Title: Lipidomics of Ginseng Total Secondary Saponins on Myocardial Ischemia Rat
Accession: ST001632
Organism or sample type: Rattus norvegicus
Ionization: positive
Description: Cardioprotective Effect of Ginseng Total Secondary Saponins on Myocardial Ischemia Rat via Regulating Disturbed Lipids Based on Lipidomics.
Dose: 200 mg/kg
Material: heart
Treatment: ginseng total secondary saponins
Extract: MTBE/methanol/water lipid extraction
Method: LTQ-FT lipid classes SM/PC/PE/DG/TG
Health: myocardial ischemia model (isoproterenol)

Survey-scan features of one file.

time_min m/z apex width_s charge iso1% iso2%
7.80 496.340 6.3e5 7 1 25 -
7.80 986.572 2.2e4 5 - - -
7.82 518.322 3.7e4 6 - - -
7.82 980.620 2.8e4 4 - - -
7.82 473.266 2.7e4 5 - - -
7.83 485.287 1.6e5 6 1 25 -
7.83 490.293 5.0e4 7 - - -
7.85 502.314 1.0e5 6 1 24 -
7.85 546.355 7.3e4 8 1 27 -
7.85 507.269 4.3e4 5 - - -
7.86 938.573 3.0e4 4 - - -
7.86 467.277 2.4e4 5 - - -
7.88 907.579 2.1e4 4 - - -
7.89 454.293 1.7e5 6 1 21 -
7.89 476.275 2.1e4 5 - - -
7.91 528.308 3.1e5 6 1 27 -
7.91 981.595 3.8e4 5 - - -
7.91 964.588 3.4e4 5 - - -
7.91 814.577 1.6e4 13 - - -
7.91 1012.589 1.5e4 8 - - -
7.93 679.511 1.2e4 9 - - -
7.94 504.308 3.4e4 14 - - -
7.96 528.329 4.5e5 6 1 21 -
7.96 511.303 2.9e5 7 1 25 -
7.96 570.355 1.1e5 5 - - -
7.96 533.285 7.4e4 7 - - -
7.96 496.325 2.7e4 6 - - -
7.96 493.292 2.5e4 6 - - -
7.96 1038.604 2.2e4 5 1 95 -
8.00 496.339 2.8e6 5 1 24 2
8.00 518.322 2.0e5 6 1 24 -
8.00 991.672 1.6e5 5 1 42 -
8.00 1006.636 5.7e4 5 - - -
8.05 1017.688 5.0e4 5 - - -
8.05 1023.642 3.1e4 9 - - -
8.06 528.308 3.2e5 5 1 23 -
8.06 949.625 3.9e4 7 - - -
8.06 545.340 2.4e4 7 - - -
8.06 522.333 1.8e4 9 - - -
8.08 981.594 4.4e4 6 - - -
8.09 476.275 4.1e4 5 - - -
8.11 522.355 1.7e6 6 1 26 3
8.11 454.293 5.8e5 5 1 20 -
8.11 511.303 1.5e5 7 - - -
8.11 528.329 1.4e5 7 - - -
8.11 975.641 1.0e5 5 1 50 -
8.11 907.578 9.7e4 5 1 53 -
8.11 544.337 9.5e4 6 - - -
8.11 964.589 7.3e4 5 - - -
8.15 933.593 2.9e4 6 - - -
8.17 512.306 3.3e4 8 - - -
8.18 990.604 3.0e4 5 1 49 -
8.18 792.596 1.1e4 5 - - -
8.20 480.308 8.0e5 6 1 24 -
8.20 502.290 8.3e4 6 1 18 -
8.20 442.293 5.6e4 6 - - -
8.20 425.266 4.7e4 6 - - -
8.20 554.323 2.5e4 4 - - -
8.22 959.610 1.4e5 6 1 53 19
8.22 904.567 5.6e4 6 - - -
8.23 1001.656 2.8e4 8 1 52 -
8.25 572.371 1.9e5 6 1 30 -
8.25 946.614 1.4e4 8 - - -
8.31 522.355 9.1e5 6 1 27 -
8.31 544.337 1.2e5 6 1 26 -
8.32 1052.675 1.6e4 7 - - -
8.32 530.310 1.3e4 5 - - -
8.35 1059.642 6.8e4 5 1 50 -
8.37 530.324 7.0e5 7 1 29 3
8.37 482.361 6.8e4 6 - - -
8.38 1009.625 9.0e4 5 1 52 -
8.38 548.371 5.7e4 6 - - -
8.40 959.610 5.3e4 6 1 65 -
8.42 480.308 3.9e5 6 1 24 -
8.43 403.232 1.3e5 5 1 21 -
8.43 827.439 6.6e4 6 1 35 -
8.43 502.290 6.3e4 6 1 22 -
8.43 420.259 2.6e4 5 - - -
8.43 822.483 1.1e4 4 - - -
8.45 425.215 8.4e4 6 - - -
8.45 458.384 1.9e4 4 - - -
8.46 440.313 1.6e4 6 - - -
8.48 468.308 3.3e4 7 - - -
8.48 506.324 2.6e4 5 - - -
8.48 679.511 1.9e4 11 - - -
8.48 980.599 1.4e4 6 - - -
8.49 451.282 2.4e4 6 - - -
8.51 552.306 6.8e4 7 1 29 -
8.51 1059.641 3.7e4 4 - - -
8.51 414.358 2.1e4 6 - - -
8.51 532.331 1.9e4 8 - - -
8.51 530.310 1.7e4 5 - - -
8.51 574.288 1.6e4 7 - - -
8.51 685.234 1.4e4 25 - - -
8.56 510.355 5.0e4 7 1 22 -
8.57 601.334 6.6e4 8 1 25 -
8.57 548.371 2.4e4 8 - - -
8.59 618.361 7.3e4 8 1 30 -
8.59 623.316 3.0e4 8 1 27 -
8.59 583.324 1.5e4 8 - - -
8.60 501.297 1.1e4 7 - - -
8.62 518.324 1.6e4 8 - - -
8.63 644.207 1.0e5 22 1 38 -
8.63 712.195 7.6e4 10 1 35 11
8.63 704.265 6.9e4 23 1 39 11
8.63 508.376 4.2e4 5 1 24 -
8.63 712.245 3.3e4 17 1 46 -
8.63 815.580 1.4e4 8 - - -
8.63 792.594 1.3e4 17 - - -
8.65 425.214 2.9e4 8 - - -
8.65 506.324 2.0e4 4 - - -
8.65 701.493 1.9e4 37 - - -
8.68 526.314 9.7e4 8 1 25 -
8.68 506.324 1.3e4 4 - - -
8.75 466.329 8.2e3 5 - - -
8.76 440.373 2.4e4 8 1 22 -
8.79 556.339 2.3e4 8 1 36 -
8.84 814.577 2.3e4 14 - - -
8.84 702.496 1.3e4 7 - - -
8.86 793.597 7.3e3 5 - - -
8.94 425.214 1.9e4 6 - - -
8.99 482.324 6.7e4 6 - - -
8.99 792.596 1.3e4 10 - - -
9.07 524.370 3.0e6 5 1 27 3
9.07 546.353 3.2e5 6 1 30 -
9.07 1047.735 1.7e5 5 1 55 -
9.07 1069.718 3.4e4 5 - - -
9.07 614.340 2.2e4 6 - - -
9.08 900.630 2.1e4 4 - - -
9.08 525.344 8.7e3 5 - - -
9.11 680.514 9.5e3 14 - - -
9.13 1005.688 7.2e4 7 1 42 -
9.17 963.641 2.0e5 6 1 50 13
9.19 482.324 9.3e5 6 1 25 2
9.19 504.306 1.1e5 6 1 23 -
9.19 985.622 2.7e4 6 - - -
9.22 934.614 6.1e4 6 1 52 -
9.22 956.596 1.9e4 6 - - -
9.25 470.324 1.3e5 6 1 24 -
9.25 453.297 1.1e5 7 1 22 -
9.25 475.279 4.4e4 6 - - -
9.25 550.386 3.8e4 7 - - -
9.25 905.588 3.2e4 4 - - -
9.25 435.287 2.8e4 7 - - -
9.25 927.568 1.3e4 6 - - -
9.25 497.261 1.3e4 7 - - -
9.28 504.305 9.9e3 7 - - -
9.31 509.264 1.9e4 7 - - -
9.33 704.265 1.7e4 29 - - -
9.34 558.355 2.5e4 6 - - -
9.34 712.195 1.7e4 18 - - -
9.34 645.211 1.1e4 22 - - -
9.36 508.340 2.9e4 6 - - -
9.42 644.207 2.2e4 39 - - -
9.42 425.214 1.9e4 16 - - -
9.42 510.392 1.2e4 6 - - -
9.42 712.244 1.0e4 14 1 45 -
9.44 486.415 9.5e3 7 - - -
9.49 442.389 4.6e4 8 1 23 -
9.52 468.345 1.3e4 7 - - -
9.54 686.572 1.1e4 4 - - -
9.57 538.386 2.2e4 6 1 30 -
9.65 468.405 1.6e4 5 - - -
9.65 496.339 1.5e4 5 - - -
9.74 403.233 1.8e4 10 - - -
9.74 792.595 1.6e4 11 1 33 -
9.74 600.238 8.4e3 9 - - -
9.75 679.511 2.3e4 12 1 39 -
9.75 461.264 1.5e4 7 - - -
9.77 738.603 1.2e4 5 - - -
9.80 439.282 1.0e4 8 - - -
9.83 591.296 1.7e4 6 1 42 -
9.98 439.133 2.8e4 5 - - -
9.98 441.131 1.2e4 5 - - -
10.00 654.331 3.2e4 6 1 29 -
10.00 552.402 1.2e4 6 - - -
10.08 510.355 1.1e4 6 - - -
10.30 470.420 1.1e4 9 - - -
10.37 496.436 1.1e4 7 - - -
10.40 701.493 5.2e4 10 1 33 6
10.40 403.233 3.1e4 10 - - -
10.41 814.577 5.9e4 7 1 40 12
10.51 425.214 2.2e4 51 - - -
10.54 404.236 8.0e3 8 - - -
10.56 717.457 1.4e5 6 1 44 11
10.56 738.387 2.9e4 6 1 44 -
10.58 467.313 3.8e4 7 1 22 -
10.58 489.295 3.8e4 7 1 37 -
10.59 484.340 1.8e4 6 - - -
10.67 484.436 1.0e4 14 - - -
10.69 403.232 3.8e4 11 1 24 -
10.72 942.546 1.2e5 11 1 50 14
10.72 925.519 6.2e4 11 1 46 14
10.72 966.546 7.6e3 7 - - -
10.74 510.452 1.1e4 8 - - -
10.77 814.577 4.3e4 11 1 41 -
10.77 702.496 1.9e4 22 - - -
10.77 947.501 1.4e4 14 1 54 -
10.80 545.402 1.3e4 6 - - -
10.83 442.389 4.4e4 12 1 28 -
10.85 447.344 2.6e4 12 1 40 -
10.94 498.452 1.6e4 9 - - -
10.98 815.491 1.0e4 8 - - -
10.98 477.394 8.0e3 9 - - -
10.99 524.467 2.3e4 7 - - -
11.01 803.542 3.6e5 8 1 50 16
11.01 413.266 1.7e5 10 - - -
11.01 798.587 1.1e5 9 1 54 14
11.01 429.240 5.1e4 8 1 25 -
11.01 819.517 2.4e4 7 1 51 -
11.01 436.342 9.6e3 9 - - -
11.02 454.293 6.3e4 9 1 27 -
11.04 944.563 2.0e4 9 - - -
11.06 675.676 8.5e4 6 1 48 -
11.06 414.270 4.4e4 9 - - -
11.09 403.233 4.2e4 6 - - -
11.09 425.215 1.8e4 8 - - -
11.09 945.566 8.8e3 8 - - -
11.09 863.483 7.9e3 6 - - -
11.09 754.633 7.7e3 5 - - -
11.10 880.509 1.2e4 8 - - -
11.12 927.536 1.2e4 8 - - -
11.13 425.215 1.5e4 7 - - -
11.18 930.525 3.4e4 7 1 51 -
11.18 403.233 3.0e4 8 - - -
11.18 913.499 2.6e4 6 - - -
11.20 942.546 2.2e5 7 1 50 11
11.20 925.520 1.1e5 7 1 49 18
11.20 463.378 3.3e4 5 - - -
11.21 947.502 2.3e4 7 - - -
11.23 814.577 5.4e4 7 1 41 -
11.26 835.520 3.6e4 5 - - -
11.26 512.467 2.6e4 9 - - -
11.29 884.531 7.5e4 12 - - -
11.30 882.525 6.6e5 12 - - -
11.30 865.498 3.8e5 12 1 52 14
11.30 600.506 2.4e4 11 - - -
11.30 909.462 1.5e4 22 - - -
11.32 887.480 8.0e4 12 1 47 -
11.32 884.548 1.9e4 6 1 58 -
11.34 490.344 2.6e4 5 - - -
11.37 883.528 3.1e5 12 - - -
11.37 599.503 5.2e4 13 - - -
11.37 473.318 3.5e4 6 - - -
11.37 793.598 2.1e4 20 - - -
11.38 476.329 3.2e4 4 - - -
11.38 809.622 2.3e4 16 1 43 -
11.38 441.262 1.4e4 17 - - -
11.47 679.511 6.6e4 12 1 37 -
11.47 792.595 5.1e4 24 - - -
11.47 836.543 4.9e4 4 - - -
11.47 526.483 3.3e4 5 - - -
11.47 403.232 3.1e4 7 - - -
11.47 868.508 2.1e4 14 - - -
11.47 927.662 1.5e4 18 - - -
11.54 801.551 6.4e4 6 1 56 -
11.54 944.562 1.4e4 7 - - -
11.58 886.560 2.2e4 4 - - -
11.61 403.233 2.8e4 5 - - -
11.61 717.553 1.7e4 6 - - -
11.61 788.544 1.2e4 4 - - -
11.64 413.266 1.6e4 14 - - -
11.64 928.665 8.5e3 7 - - -
11.67 828.553 3.7e4 5 1 69 -
11.69 675.543 1.9e5 5 1 38 -
11.71 865.498 3.6e5 5 1 47 -
11.71 878.569 3.3e5 5 1 57 -
11.71 867.515 2.6e5 5 1 43 -
11.71 884.541 1.8e5 5 1 54 -
11.71 728.522 3.4e4 6 - - -
11.72 778.537 3.0e5 5 1 44 -
11.72 887.480 2.9e5 5 1 52 -
11.72 804.553 2.7e5 11 1 58 -
11.72 889.496 2.0e5 5 1 44 -
11.72 814.577 7.8e4 9 1 41 -
11.74 701.558 1.2e6 5 1 39 11
11.74 723.540 7.1e4 5 - - -
11.77 780.553 1.6e5 5 1 56 -
11.80 896.540 1.7e5 5 - - -
11.80 901.496 1.1e5 4 - - -
11.80 879.514 9.6e4 5 1 43 -
11.80 806.558 3.4e4 5 - - -
11.81 854.568 5.5e5 5 1 51 16
11.83 788.543 7.8e4 7 1 43 -
11.86 830.568 2.3e6 5 1 48 13
11.86 754.537 2.7e5 5 1 42 -
11.86 852.550 7.7e4 5 1 49 -
11.87 876.559 1.1e5 5 1 66 -
11.89 792.595 2.8e4 9 1 43 -
11.90 762.506 2.7e4 5 - - -
11.93 689.558 4.1e4 5 1 52 -
11.95 780.553 7.4e5 5 1 47 13
11.95 730.538 1.7e5 5 1 42 -
11.95 902.575 1.2e5 5 1 50 -
11.95 792.553 5.5e4 5 1 51 -
11.95 852.561 4.0e4 5 - - -
11.96 788.521 5.6e5 5 1 45 12
11.96 878.575 7.0e4 5 - - -
11.98 757.556 1.6e5 7 1 28 -
12.01 832.585 8.9e4 6 - - -
12.01 828.550 7.5e4 10 - - -
12.01 806.469 2.0e4 10 - - -
12.02 756.553 3.4e5 7 - - -
12.02 403.284 1.0e5 5 - - -
12.02 806.537 7.3e4 5 - - -
12.04 764.543 1.2e5 4 - - -
12.04 806.483 1.9e4 11 - - -
12.05 782.568 2.7e6 5 1 45 12
12.05 804.551 6.1e4 4 - - -
12.07 768.553 1.7e5 5 1 40 -
12.07 783.625 2.0e4 5 - - -
12.10 829.552 4.3e4 4 - - -
12.11 806.568 5.0e6 6 1 47 13
12.11 403.284 1.4e5 5 2 48 -
12.11 744.553 1.1e5 5 - - -
12.11 703.551 6.2e4 10 - - -
12.11 807.617 3.1e4 8 - - -
12.13 836.543 9.3e4 4 1 48 -
12.16 703.574 2.6e6 7 1 41 8
12.16 904.591 4.3e5 5 1 59 -
12.16 740.522 1.4e5 4 - - -
12.17 880.591 6.8e4 4 - - -
12.19 832.584 7.2e5 5 1 59 18
12.19 706.537 2.6e5 4 1 39 -
12.20 729.590 1.9e5 4 1 41 -
12.22 766.558 8.9e5 5 1 47 10
12.22 577.519 1.7e5 6 1 39 -
12.22 749.532 1.7e5 5 1 39 -
12.23 764.522 4.9e5 4 1 44 8
12.23 732.553 2.9e5 4 1 41 -
12.25 782.568 7.2e6 5 1 47 12
12.28 790.536 1.7e5 4 - - -
12.28 782.598 6.4e4 6 - - -
12.28 782.632 3.3e4 5 - - -
12.32 758.568 4.2e6 5 1 45 10
12.32 808.584 9.1e5 10 1 51 13
12.38 784.584 2.7e6 6 1 49 11
12.38 740.521 3.1e5 5 1 44 -
12.40 720.553 7.1e4 4 - - -
12.41 766.537 2.7e5 7 1 55 -
12.41 784.637 2.9e4 6 - - -
12.43 716.522 4.0e5 5 1 38 -
12.43 746.569 9.5e4 4 - - -
12.44 796.584 4.9e5 5 1 52 -
12.46 768.589 5.7e5 4 1 40 -
12.47 834.599 4.9e6 5 1 51 14
12.47 742.537 3.5e5 5 1 61 -
12.47 417.300 1.3e5 4 - - -
12.49 772.584 2.6e5 5 1 53 -
12.50 794.605 2.1e5 5 - - -
12.52 744.589 1.1e5 4 - - -
12.55 734.568 2.7e6 5 1 42 10
12.55 731.605 4.7e5 5 1 49 -
12.58 760.584 2.5e6 6 1 45 11
12.58 836.616 2.9e5 6 1 67 -
12.62 810.599 7.1e6 6 1 52 13
12.62 792.552 7.4e5 8 1 45 14
12.62 405.300 2.1e5 6 - - -
12.68 786.599 7.4e6 6 1 50 11
12.73 760.520 2.8e4 6 - - -
12.76 634.540 3.4e5 4 1 45 -
12.76 836.616 2.4e5 4 1 66 -
12.77 768.553 1.6e6 4 1 44 11
12.77 812.616 4.5e5 7 1 62 12
12.78 718.537 2.0e6 7 1 41 8
12.78 824.615 2.8e5 5 1 53 -
12.78 774.599 1.6e5 5 1 47 -
12.80 720.589 2.1e5 5 1 42 -
12.81 744.553 1.0e6 4 1 40 8
12.83 838.631 9.7e5 4 1 46 16
12.83 746.605 7.2e5 4 1 46 -
12.83 800.615 3.2e5 4 1 53 -
12.83 796.620 1.1e5 4 - - -
12.84 794.569 2.2e5 7 1 44 -
12.84 771.636 5.6e4 4 - - -
12.86 782.568 9.2e4 5 - - -
12.89 762.600 1.3e6 5 1 47 9
12.92 796.584 2.3e5 6 1 63 -
12.93 788.614 6.6e6 6 1 43 11
12.95 759.637 8.2e5 6 1 48 -
12.95 814.631 4.7e5 8 1 44 12
12.95 864.646 3.6e4 8 - - -
12.96 788.683 4.1e4 8 - - -
12.98 811.667 5.7e5 6 1 57 13
12.99 788.568 4.4e4 4 - - -
13.01 785.652 6.0e5 6 1 46 13
13.01 566.551 1.4e5 4 - - -
13.02 636.555 2.9e5 5 1 42 -
13.02 644.561 6.0e4 3 - - -
13.02 824.652 4.5e4 5 - - -
13.04 746.568 8.3e5 5 1 43 7
13.04 840.647 5.8e4 5 - - -
13.04 782.569 3.9e4 7 - - -
13.05 686.571 1.8e5 5 1 39 -
13.05 866.663 1.2e5 5 - - -
13.05 592.566 1.0e5 4 - - -
13.05 772.584 7.9e4 4 - - -
13.05 761.588 3.4e4 5 - - -
13.07 802.631 2.1e5 5 1 43 -
13.10 773.652 3.5e5 5 1 52 -
